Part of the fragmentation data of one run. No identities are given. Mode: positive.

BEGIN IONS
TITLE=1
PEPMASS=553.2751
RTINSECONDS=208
121.0645 11
147.0806 15
159.0835 11
241.1526 11
287.1602 9
307.2071 11
315.2012 10
323.2061 31
324.1973 15
341.2095 76
343.2283 100
357.2201 10
359.2212 12
361.2360 9
371.2020 9
375.2470 9
398.8888 11
432.9967 9
449.8646 9
454.2845 17
520.1891 10
553.2698 16
END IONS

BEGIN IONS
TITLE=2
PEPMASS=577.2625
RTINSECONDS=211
131.8284 11
161.0615 12
323.9705 14
381.1982 12
383.2249 27
387.9473 12
395.0591 14
397.2294 11
398.1986 28
399.2183 21
400.2240 25
401.1736 12
401.2323 100
402.2375 44
429.2812 11
515.6295 10
519.3365 11
525.9392 10
538.2430 11
574.2222 11
575.2440 35
577.2563 79
END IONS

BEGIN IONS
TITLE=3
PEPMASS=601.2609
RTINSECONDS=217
264.0698 4
268.8070 4
271.1508 5
286.1295 9
299.0976 4
299.1404 100
300.1407 16
301.1216 4
301.1516 6
303.1332 12
304.1443 8
334.2996 4
404.2893 4
409.2368 4
447.1742 4
464.1922 4
506.2562 4
541.0955 4
562.1721 5
581.2413 4
599.2605 4
601.2589 10
END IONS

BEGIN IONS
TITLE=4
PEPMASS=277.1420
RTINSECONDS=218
80.9470 3
109.1008 4
150.1350 4
182.9247 5
201.0417 5
231.0068 5
233.1319 6
259.9879 4
277.1420 100
END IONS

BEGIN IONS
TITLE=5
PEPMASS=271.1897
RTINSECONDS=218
80.9464 8
81.0714 6
123.0792 5
135.0434 19
136.9289 7
171.0440 4
177.1214 4
195.1386 5
201.0555 53
202.0578 7
225.1881 5
226.1212 5
241.0853 5
253.2112 4
255.1613 4
271.1879 100
END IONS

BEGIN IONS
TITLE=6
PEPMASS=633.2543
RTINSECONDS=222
139.0629 7
142.9427 8
203.0858 7
273.1223 6
298.1364 6
299.1443 32
301.1006 7
326.0977 8
333.1116 7
338.9793 6
414.8238 6
429.1586 7
431.1644 6
439.3306 7
457.1659 6
459.1655 9
492.8111 7
494.2232 7
504.0517 7
552.2531 9
570.2388 9
633.2533 100
END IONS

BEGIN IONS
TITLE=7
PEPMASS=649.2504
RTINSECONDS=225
225.1367 9
253.1316 8
255.1083 15
264.9265 9
265.0489 10
299.1416 100
300.1461 19
301.1187 12
318.8773 13
325.1173 8
331.1518 9
351.1327 9
411.1452 8
437.1906 9
483.2654 12
488.2707 11
531.2247 9
546.9517 10
591.1118 13
613.1259 8
629.2891 13
649.2485 79
END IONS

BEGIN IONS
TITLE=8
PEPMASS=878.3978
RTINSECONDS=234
308.1272 100
309.1308 17
326.1379 11
593.2639 22
594.2658 9
END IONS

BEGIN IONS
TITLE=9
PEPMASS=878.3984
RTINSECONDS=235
308.1276 100
309.1299 17
326.1358 12
593.2645 19
594.2664 9
END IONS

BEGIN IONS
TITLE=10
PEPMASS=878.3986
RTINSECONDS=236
307.1742 3
308.0746 6
308.1267 100
309.1280 20
326.1405 9
327.1392 6
464.2591 3
593.2097 3
593.2689 16
594.2582 8
594.2878 7
756.2853 3
END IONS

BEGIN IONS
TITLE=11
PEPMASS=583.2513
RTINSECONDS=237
165.1616 10
226.1118 13
241.1507 11
253.1335 16
254.0855 11
254.1478 10
326.1416 11
347.1483 10
402.1796 11
403.1697 10
405.2007 14
481.9087 10
492.1979 14
525.2083 10
539.2859 10
556.9167 13
566.2301 26
569.2402 13
573.0203 12
581.2208 13
581.2667 11
583.2541 100
END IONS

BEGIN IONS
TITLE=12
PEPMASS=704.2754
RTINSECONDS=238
199.1187 10
201.0561 11
217.0270 12
299.1413 37
305.0113 9
324.2186 13
347.0027 9
371.0484 10
418.1457 30
448.2467 13
455.1867 10
597.0226 9
601.0371 9
643.7554 10
644.0106 100
644.9943 10
652.0694 10
660.0145 10
666.1237 10
668.1807 10
684.2591 9
704.2761 23
END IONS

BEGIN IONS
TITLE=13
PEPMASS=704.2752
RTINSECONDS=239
287.1451 7
299.1416 86
300.1463 19
406.1455 10
417.3193 6
418.1466 48
419.1544 6
421.1458 7
438.9991 7
439.2009 8
446.1911 12
498.9793 11
543.8544 8
547.1902 6
601.1645 6
607.0634 11
644.0020 100
645.0054 14
647.0500 8
648.9681 11
660.0436 8
704.2853 11
END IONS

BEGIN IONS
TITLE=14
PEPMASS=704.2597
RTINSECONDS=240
259.1023 12
270.9742 10
275.2346 8
299.1402 15
313.1240 10
328.9916 9
347.1403 9
368.8027 9
378.7804 9
406.1465 9
418.1509 16
437.1945 17
437.7778 9
493.0284 9
622.0333 7
642.3731 9
644.0142 100
645.0204 16
645.1447 7
646.0486 8
648.4249 8
684.3513 8
END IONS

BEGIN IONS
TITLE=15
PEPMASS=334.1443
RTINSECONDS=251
98.9820 8
150.1351 12
162.0509 8
181.0129 12
183.8082 10
214.9171 7
217.1583 13
239.2003 7
240.2710 11
315.2411 12
318.2270 16
334.1469 100
END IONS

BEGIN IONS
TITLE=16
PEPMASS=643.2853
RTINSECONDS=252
195.1242 9
199.1113 12
199.8224 10
232.9302 10
286.9919 15
299.1051 11
333.1509 10
334.1422 100
335.1495 15
336.1444 10
352.1568 10
382.0417 10
462.2158 13
463.2275 26
474.0620 10
481.2227 18
539.0190 11
605.4078 12
619.0463 10
641.2578 19
641.2993 13
643.2845 81
END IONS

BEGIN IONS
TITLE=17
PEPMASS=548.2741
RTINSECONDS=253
143.0827 11
167.9793 11
176.9940 19
238.0796 11
277.0869 10
372.1520 9
428.8448 9
446.9380 9
473.1944 17
484.0134 10
486.2026 10
487.2319 9
488.2325 13
489.2266 14
505.1381 9
505.1797 9
505.2354 100
506.2428 44
528.3026 11
546.2591 32
546.3027 11
548.2759 70
END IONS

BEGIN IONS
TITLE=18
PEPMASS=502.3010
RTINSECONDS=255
98.9833 12
132.9876 10
185.1318 7
189.1696 10
198.0441 9
203.1849 27
213.1679 8
216.0643 12
269.2210 22
287.2507 9
303.0488 13
330.2823 30
337.2796 13
361.2716 100
362.2747 24
363.2923 14
439.2272 9
451.9269 10
457.2260 24
458.2348 24
484.2828 25
500.2705 34
END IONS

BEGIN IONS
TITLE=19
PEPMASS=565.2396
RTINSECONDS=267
145.9828 6
221.0026 8
255.1517 5
293.2150 8
345.1960 5
350.0775 7
353.2868 4
369.2015 6
389.2083 100
390.2129 36
391.2912 6
402.2842 7
406.2029 4
427.2569 8
431.2956 6
465.0302 5
475.2310 6
494.7613 5
527.3524 5
540.3315 5
563.3215 5
563.3625 4
END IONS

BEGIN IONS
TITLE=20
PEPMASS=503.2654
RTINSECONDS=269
124.0834 37
161.0603 37
200.1515 31
203.1026 38
261.1216 31
262.9054 32
275.0928 32
276.9454 37
320.8652 45
327.2370 100
333.2063 41
338.2567 33
339.2285 32
350.7383 38
353.0938 31
373.2630 41
389.1956 38
435.2243 32
439.2602 34
442.0038 47
444.2557 39
467.2651 87
END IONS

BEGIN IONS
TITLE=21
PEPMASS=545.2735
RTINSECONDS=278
181.0078 5
199.0183 6
217.0336 6
261.1848 4
307.2196 4
309.2100 3
317.1576 4
318.0826 7
321.1727 5
336.2529 3
348.8429 5
360.0202 4
367.2263 4
369.2429 55
370.2412 19
394.8623 3
430.0721 5
444.7908 3
453.2227 5
497.1748 6
527.2877 4
545.2687 100
END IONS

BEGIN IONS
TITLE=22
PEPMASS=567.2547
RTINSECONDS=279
111.1178 3
135.1194 5
221.0069 8
290.2206 4
309.3228 3
366.2478 5
378.3309 4
391.2259 100
392.2265 9
393.2290 7
411.0298 4
413.2823 3
424.8316 4
432.2571 4
491.1517 3
494.1404 4
503.2103 3
507.2925 3
547.2775 3
549.4233 5
564.3622 4
567.2471 15
END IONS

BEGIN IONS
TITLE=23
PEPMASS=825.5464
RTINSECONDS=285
170.9374 60
184.0706 71
347.2651 63
350.9422 60
392.3179 67
437.1965 65
459.2652 67
515.9410 58
527.3323 52
530.2924 52
556.1542 52
577.1077 85
587.6025 52
638.4615 58
655.4249 71
678.3217 52
702.1806 54
743.0096 98
755.0156 100
780.3137 92
793.1477 67
809.4666 63
END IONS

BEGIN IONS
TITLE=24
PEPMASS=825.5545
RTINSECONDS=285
231.0608 8
299.1358 14
337.2754 13
458.0186 16
460.2256 11
493.2285 10
497.3086 10
507.2283 12
513.1323 9
517.0732 9
520.2146 11
543.7238 8
559.2104 10
561.9718 8
637.3844 9
693.4308 10
733.0846 10
733.2684 11
765.1327 8
771.7097 9
823.1727 8
825.5598 100
END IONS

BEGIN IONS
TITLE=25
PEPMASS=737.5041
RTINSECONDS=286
205.1207 6
231.0041 4
272.1804 5
405.9262 4
414.1508 4
419.2060 6
443.1465 5
486.9692 5
489.1213 4
509.2924 4
513.2881 4
577.1562 4
584.7537 4
604.2029 7
627.2271 4
659.4421 6
663.9672 5
676.3854 5
692.9686 4
733.9893 4
735.3458 6
737.4951 100
END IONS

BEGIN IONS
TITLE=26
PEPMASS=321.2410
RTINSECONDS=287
199.2034 6
206.0873 8
233.9412 8
303.2680 6
307.2139 6
311.0509 6
318.1516 7
319.2245 10
321.2401 100
END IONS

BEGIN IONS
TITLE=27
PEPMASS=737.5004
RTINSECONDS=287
83.0224 10
272.1167 10
283.0984 14
304.9552 9
318.1966 11
321.2495 9
325.1349 12
327.1526 8
437.0267 10
437.0972 13
456.2855 9
521.1385 7
540.3095 8
557.1348 10
567.2521 9
572.9874 9
602.9968 8
623.0359 9
653.0269 9
679.5812 8
734.5079 10
737.5012 100
END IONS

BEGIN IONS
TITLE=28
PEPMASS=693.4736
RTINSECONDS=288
232.1095 9
279.2398 6
283.1117 7
290.7341 5
312.1136 6
321.1384 7
340.9582 6
421.3273 8
461.5355 5
502.9829 6
507.2823 5
567.6195 7
574.1258 10
576.1176 5
613.1978 7
622.0360 5
629.2292 10
634.1674 5
657.2188 8
690.3777 5
690.4230 5
693.4739 100
END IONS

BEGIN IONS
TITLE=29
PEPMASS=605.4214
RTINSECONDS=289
97.0272 6
139.1109 6
243.1768 6
263.2450 9
297.2215 6
333.2436 9
340.2383 6
341.2958 6
342.3111 6
355.1721 6
428.8870 8
429.5162 7
433.2099 6
434.2486 7
454.3319 5
466.2161 6
513.1876 7
545.0285 6
545.1618 6
603.4147 8
603.5087 6
605.4286 100
END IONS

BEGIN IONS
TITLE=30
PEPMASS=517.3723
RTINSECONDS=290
85.1018 6
93.0691 5
119.0858 4
145.0623 4
205.1588 4
222.1376 5
231.2151 5
239.0658 5
241.1039 5
251.1827 4
292.2036 5
297.2685 4
345.8117 3
374.2329 4
379.2836 6
430.2656 4
439.3285 6
478.2434 4
499.3472 4
501.3845 5
502.4047 4
517.3722 100
END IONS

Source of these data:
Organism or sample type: Homo sapiens
MS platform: maXis
Preparation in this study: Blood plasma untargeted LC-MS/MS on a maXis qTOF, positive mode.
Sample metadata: material: blood plasma; time: 120 min after dosing; clinical group: after antibiotics; treatment: probe drugs (omeprazole, dextromethorphan, caffeine, midazolam); method: LC-MS/MS positive mode maXis
Data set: INN - Drug Metabolism Blood
Repository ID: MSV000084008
